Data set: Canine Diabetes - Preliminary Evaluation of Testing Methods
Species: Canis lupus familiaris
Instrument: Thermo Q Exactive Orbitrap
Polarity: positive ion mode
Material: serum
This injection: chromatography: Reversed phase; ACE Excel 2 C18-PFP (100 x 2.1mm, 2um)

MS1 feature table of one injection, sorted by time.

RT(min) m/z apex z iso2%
7.87 160.0965 2.9e5 1 -
7.87 114.0913 2.9e5 1 -
7.87 140.5517 1.8e5 - -
7.87 147.0306 1.7e5 - -
7.88 180.0698 1.2e6 2 -
7.88 168.5618 2.3e5 2 -
7.88 83.5168 1.8e5 - -
7.90 77.9985 1.7e5 - -
7.91 82.0221 5.3e5 - -
7.91 164.5336 2.3e5 2 -
7.91 91.5237 1.7e5 - -
7.92 208.0599 5.3e5 1 -
7.92 245.1853 7.0e5 1 -
7.92 83.5168 1.9e5 - -
7.93 216.1377 8.9e5 1 -
7.93 206.0806 2.1e5 1 -
7.93 175.0296 1.7e5 2 -
7.93 270.0787 1.0e6 1 6
7.94 195.5430 2.7e5 2 -
7.94 89.5067 1.2e6 - -
7.94 95.0437 2.1e5 - -
7.95 173.0298 4.6e5 - -
7.95 79.0178 3.9e5 - -
7.95 265.1175 4.3e5 1 -
7.96 89.5067 1.2e6 - -
7.97 247.1434 6.7e5 1 -
7.97 269.1251 3.0e5 1 -
7.98 476.3058 5.1e5 1 -
7.98 176.0372 5.0e5 1 -
7.98 224.0404 3.5e5 - -
7.98 263.1019 1.1e6 1 -
7.98 83.5168 1.8e5 - -
7.99 79.0178 4.4e5 - -
7.99 321.0895 4.3e5 1 -
7.99 377.1446 3.5e5 1 -
7.99 97.5144 3.3e5 - -
7.99 144.0805 2.3e5 - -
8.00 77.9985 1.7e5 - -
8.00 83.5169 1.9e5 - -
8.01 102.0069 2.2e5 - -
8.01 90.5066 1.6e5 - -
8.01 155.1175 3.9e5 1 -
8.02 267.1198 2.5e5 1 -
8.02 89.5067 1.2e6 - -
8.03 82.0221 5.5e5 - -
8.03 83.5168 2.1e5 - -
8.03 229.0995 1.7e5 - -
8.03 278.1379 3.6e5 1 -
8.03 197.0780 1.8e5 - -
8.03 228.1012 1.6e5 - -
8.04 199.9871 6.2e5 - -
8.04 156.1016 1.0e6 1 -
8.04 132.1017 6.2e5 1 -
8.04 82.0221 5.2e5 - -
8.04 168.0728 4.8e5 2 -
8.04 148.0614 2.2e5 - -
8.04 134.0598 2.0e5 1 -
8.04 86.0963 1.7e5 - -
8.05 89.5067 1.2e6 - -
8.05 156.5649 2.2e5 - -
8.05 83.5168 2.1e5 - -
8.05 149.0231 2.9e5 1 -
8.05 461.1911 3.5e5 - -
8.05 77.9985 1.7e5 - -
8.07 83.5168 1.9e5 - -
8.08 82.0221 5.4e5 - -
8.08 79.0178 3.9e5 - -
8.08 245.1853 2.7e5 1 -
8.09 275.1382 6.3e5 1 -
8.09 140.5518 3.6e5 - -
8.09 114.0913 3.1e5 1 -
8.09 161.0652 2.0e5 - -
8.09 269.1352 1.8e5 1 -
8.09 160.0965 6.9e5 1 -
8.09 222.1116 1.7e5 1 -
8.09 149.5571 1.9e5 - -
8.10 520.3321 3.1e5 1 -
8.10 146.0929 4.0e5 1 -
8.10 171.0914 8.0e5 1 -
8.10 79.0178 5.1e5 - -
8.10 74.0235 2.9e5 1 -
8.10 169.0519 2.8e5 2 -
8.10 189.5648 2.1e5 2 -
8.11 169.0757 4.9e5 1 -
8.11 173.1070 4.5e5 - -
8.11 185.1279 1.8e5 - -
8.11 249.4935 1.7e5 - -
8.11 329.1561 2.7e5 1 -
8.12 83.5168 1.9e5 - -
8.12 90.5067 1.7e5 - -
8.13 95.0445 2.0e5 - -
8.13 442.2651 1.9e5 1 -
8.14 90.5067 1.6e5 - -
8.15 82.5371 4.5e5 - -
8.15 166.0860 3.2e5 1 -
8.15 83.5168 2.0e5 - -
8.15 169.0855 2.7e5 1 -
8.16 89.5067 1.3e6 - -
8.16 82.0221 5.9e5 - -
8.16 102.0065 2.7e5 - -
